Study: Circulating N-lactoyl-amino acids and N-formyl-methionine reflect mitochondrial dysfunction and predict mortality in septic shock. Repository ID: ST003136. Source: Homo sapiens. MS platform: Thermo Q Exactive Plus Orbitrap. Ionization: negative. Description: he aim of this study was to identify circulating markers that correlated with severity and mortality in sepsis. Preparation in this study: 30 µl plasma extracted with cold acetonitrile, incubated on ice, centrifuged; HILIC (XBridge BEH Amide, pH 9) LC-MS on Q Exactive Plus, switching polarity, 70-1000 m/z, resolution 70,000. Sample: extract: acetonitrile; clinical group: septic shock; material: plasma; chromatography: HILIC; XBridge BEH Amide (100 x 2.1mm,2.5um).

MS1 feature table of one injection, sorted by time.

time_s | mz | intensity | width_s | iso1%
101 | 476.278 | 5.3e5 | 6 | 26
101 | 480.310 | 4.6e5 | 5 | 31
101 | 524.279 | 3.8e5 | 5 | 37
101 | 478.295 | 3.8e5 | 5 | 25
101 | 219.066 | 3.7e5 | 22 | -
101 | 215.010 | 3.5e5 | 18 | -
101 | 452.279 | 3.5e5 | 6 | 25
101 | 552.331 | 3.4e5 | 5 | -
101 | 427.270 | 2.9e5 | 17 | -
101 | 429.131 | 1.9e5 | 5 | -
101 | 581.321 | 1.7e5 | 6 | -
101 | 540.331 | 1.4e5 | 5 | -
101 | 583.338 | 1.2e5 | 6 | -
101 | 449.255 | 1.2e5 | 5 | -
101 | 371.171 | 1.1e5 | 5 | -
101 | 526.294 | 1.0e5 | 5 | -
101 | 370.136 | 9.1e4 | 5 | -
101 | 647.428 | 8.3e4 | 5 | -
101 | 585.353 | 7.7e4 | 5 | -
101 | 451.307 | 7.2e4 | 5 | -
101 | 240.057 | 6.3e4 | 35 | -
101 | 422.983 | 6.3e4 | 14 | -
101 | 290.989 | 5.2e4 | 16 | -
102 | 369.156 | 1.8e5 | 7 | -
102 | 288.992 | 7.5e4 | 14 | -
104 | 481.073 | 5.6e5 | 13 | 20
104 | 524.214 | 4.7e5 | 12 | 30
104 | 177.128 | 2.2e5 | 41 | -
104 | 821.566 | 1.6e5 | 12 | 38
104 | 143.991 | 4.7e4 | 13 | -
105 | 819.551 | 1.6e5 | 12 | 54
105 | 247.003 | 1.4e5 | 12 | -
105 | 578.246 | 1.2e5 | 7 | -
105 | 318.738 | 7.9e4 | 11 | -
105 | 243.899 | 7.4e4 | 6 | -
105 | 847.581 | 6.8e4 | 11 | 44
105 | 226.831 | 6.4e4 | 10 | -
105 | 225.008 | 5.2e4 | 7 | -
105 | 172.143 | 5.0e4 | 10 | -
106 | 316.739 | 1.8e5 | 12 | -
106 | 161.914 | 1.6e5 | 10 | -
107 | 179.058 | 6.9e5 | 14 | 8
107 | 843.551 | 6.1e4 | 12 | 43
107 | 214.033 | 4.6e4 | 11 | -
108 | 458.973 | 1.8e5 | 10 | -
108 | 460.000 | 1.7e5 | 13 | -
108 | 458.003 | 1.6e5 | 13 | -
108 | 162.940 | 1.1e5 | 12 | -
108 | 461.997 | 6.1e4 | 6 | -
108 | 191.056 | 4.8e4 | 11 | -
108 | 139.076 | 4.6e4 | 17 | -
110 | 394.056 | 9.9e5 | 10 | 13
110 | 114.020 | 4.6e5 | 12 | -
110 | 268.997 | 4.4e5 | 12 | -
110 | 129.031 | 2.5e5 | 11 | -
110 | 399.033 | 1.7e5 | 11 | -
110 | 133.992 | 1.7e5 | 11 | -
110 | 274.080 | 1.6e5 | 8 | -
110 | 136.892 | 6.5e4 | 17 | -
110 | 240.036 | 6.0e4 | 10 | -
110 | 94.992 | 6.0e4 | 11 | -
110 | 200.057 | 5.8e4 | 14 | -
110 | 211.883 | 5.3e4 | 12 | -
110 | 140.035 | 4.8e4 | 22 | -
111 | 90.019 | 5.6e5 | 12 | -
111 | 331.061 | 2.3e5 | 12 | 12
111 | 108.020 | 1.8e5 | 13 | -
111 | 184.019 | 5.3e4 | 11 | -
112 | 243.056 | 8.5e5 | 14 | 9
112 | 87.009 | 7.4e5 | 13 | -
112 | 156.024 | 4.3e5 | 13 | -
112 | 222.992 | 3.5e5 | 14 | -
112 | 113.097 | 3.0e5 | 19 | -
112 | 213.045 | 1.2e5 | 13 | -
112 | 117.030 | 9.2e4 | 14 | -
112 | 115.035 | 9.1e4 | 6 | -
112 | 440.067 | 8.1e4 | 30 | -
112 | 197.118 | 6.3e4 | 20 | -
112 | 276.018 | 4.7e4 | 17 | -
113 | 211.084 | 9.4e5 | 13 | 9
113 | 168.981 | 4.8e5 | 13 | -
113 | 211.030 | 4.8e5 | 14 | 7
113 | 212.038 | 1.9e5 | 14 | -
113 | 235.061 | 1.0e5 | 8 | -
113 | 129.019 | 1.0e5 | 12 | -
113 | 146.046 | 9.9e4 | 11 | -
113 | 207.089 | 8.1e4 | 10 | -
113 | 140.969 | 4.6e4 | 8 | -
114 | 707.329 | 1.0e5 | 12 | 52
114 | 438.138 | 7.1e4 | 12 | -
114 | 133.051 | 6.7e4 | 12 | -
116 | 87.045 | 5.3e5 | 24 | -
116 | 127.076 | 1.3e5 | 20 | -
116 | 197.043 | 1.2e5 | 18 | -
116 | 389.138 | 1.1e5 | 12 | -
116 | 458.053 | 1.0e5 | 7 | -
116 | 461.063 | 8.6e4 | 7 | -
116 | 146.082 | 8.5e4 | 13 | -
116 | 214.054 | 7.0e4 | 16 | -
116 | 444.224 | 4.9e4 | 12 | -
116 | 83.037 | 4.8e4 | 11 | -
116 | 183.078 | 4.6e4 | 13 | -
117 | 470.938 | 8.3e5 | 18 | 11
117 | 447.206 | 6.8e5 | 30 | 24
117 | 439.064 | 3.0e5 | 31 | -
117 | 93.035 | 2.8e5 | 29 | -
117 | 242.176 | 1.7e5 | 25 | -
117 | 428.004 | 1.2e5 | 8 | -
117 | 76.342 | 7.8e4 | 5 | -
117 | 160.040 | 5.6e4 | 16 | -
117 | 157.062 | 5.1e4 | 20 | -
117 | 158.082 | 4.7e4 | 12 | -
118 | 697.194 | 7.2e5 | 8 | 29
118 | 159.103 | 6.5e5 | 36 | 10
118 | 179.035 | 3.3e5 | 25 | -
118 | 323.020 | 2.9e5 | 52 | 11
118 | 379.003 | 2.8e5 | 10 | -
118 | 123.045 | 1.8e5 | 25 | -
118 | 381.000 | 1.1e5 | 10 | -
118 | 209.014 | 9.5e4 | 47 | -
118 | 382.066 | 8.2e4 | 34 | -
118 | 391.286 | 7.1e4 | 28 | -
118 | 163.051 | 5.6e4 | 12 | -
118 | 85.758 | 4.6e4 | 34 | -
119 | 211.062 | 4.4e5 | 25 | 14
119 | 80.917 | 2.9e5 | 4 | -
119 | 78.919 | 2.6e5 | 4 | -
119 | 108.022 | 1.3e5 | 20 | -
119 | 166.993 | 9.2e4 | 36 | -
119 | 442.951 | 5.9e4 | 8 | -
119 | 155.033 | 4.8e4 | 8 | -
121 | 147.045 | 1.1e5 | 24 | -
121 | 115.044 | 1.1e5 | 18 | -
121 | 343.236 | 7.2e4 | 25 | -
121 | 115.000 | 6.6e4 | 5 | -
122 | 151.040 | 7.6e5 | 28 | -
122 | 236.942 | 9.6e4 | 13 | -
122 | 115.081 | 8.1e4 | 11 | -
122 | 331.130 | 7.8e4 | 34 | -
122 | 119.050 | 6.1e4 | 25 | -
122 | 373.125 | 5.8e4 | 8 | -
123 | 125.036 | 2.2e5 | 17 | -
123 | 441.250 | 1.2e5 | 19 | -
123 | 165.894 | 6.9e4 | 11 | -
123 | 163.896 | 6.9e4 | 11 | -
123 | 241.040 | 6.1e4 | 49 | -
124 | 317.099 | 1.4e5 | 14 | -
124 | 885.550 | 6.0e4 | 7 | -
125 | 186.077 | 8.5e4 | 28 | -
125 | 425.065 | 8.0e4 | 29 | -
125 | 106.041 | 5.6e4 | 48 | -
127 | 83.025 | 6.7e5 | 17 | -
127 | 127.040 | 5.1e5 | 19 | 8
127 | 459.037 | 1.5e5 | 12 | -
127 | 505.980 | 6.9e4 | 14 | -
127 | 78.921 | 6.6e4 | 7 | -
128 | 423.069 | 9.7e5 | 28 | -
128 | 142.917 | 8.4e5 | 16 | -
128 | 140.919 | 8.3e5 | 16 | -
128 | 454.083 | 3.7e5 | 28 | -
128 | 152.044 | 8.1e4 | 25 | -
128 | 224.763 | 8.0e4 | 13 | -
128 | 463.153 | 7.0e4 | 12 | -
128 | 542.148 | 6.6e4 | 19 | -
128 | 243.766 | 5.8e4 | 11 | -
128 | 574.251 | 5.8e4 | 13 | -
128 | 199.134 | 5.3e4 | 23 | -
128 | 425.239 | 4.5e4 | 13 | -
129 | 178.844 | 7.0e5 | 16 | -
129 | 72.993 | 4.8e5 | 17 | -
129 | 182.825 | 4.4e5 | 12 | -
129 | 337.004 | 2.3e5 | 13 | 13
129 | 180.827 | 2.2e5 | 13 | -
129 | 461.155 | 6.9e4 | 13 | -
129 | 160.843 | 6.2e4 | 12 | -
129 | 257.078 | 5.9e4 | 12 | -
129 | 198.799 | 5.7e4 | 11 | -
129 | 451.080 | 5.7e4 | 13 | -
129 | 425.977 | 5.1e4 | 8 | -
129 | 576.249 | 4.7e4 | 14 | -
130 | 184.823 | 2.2e5 | 12 | -
130 | 357.101 | 1.1e5 | 28 | -
130 | 286.740 | 5.6e4 | 13 | -
130 | 449.081 | 5.0e4 | 14 | -
131 | 180.842 | 6.9e5 | 16 | -
131 | 230.977 | 5.3e5 | 12 | -
131 | 232.975 | 4.7e5 | 12 | 8
131 | 427.058 | 2.5e5 | 32 | -
131 | 543.142 | 2.4e5 | 17 | -
131 | 424.073 | 2.1e5 | 26 | -
131 | 222.765 | 8.3e4 | 16 | -
131 | 118.911 | 6.0e4 | 14 | -
131 | 342.818 | 5.9e4 | 22 | -
131 | 444.934 | 5.0e4 | 14 | -
132 | 100.004 | 2.4e5 | 29 | -
132 | 336.160 | 1.2e5 | 16 | -
132 | 179.844 | 8.0e4 | 14 | -
132 | 507.979 | 7.6e4 | 14 | -
132 | 461.137 | 5.6e4 | 11 | -
132 | 253.083 | 5.6e4 | 11 | -
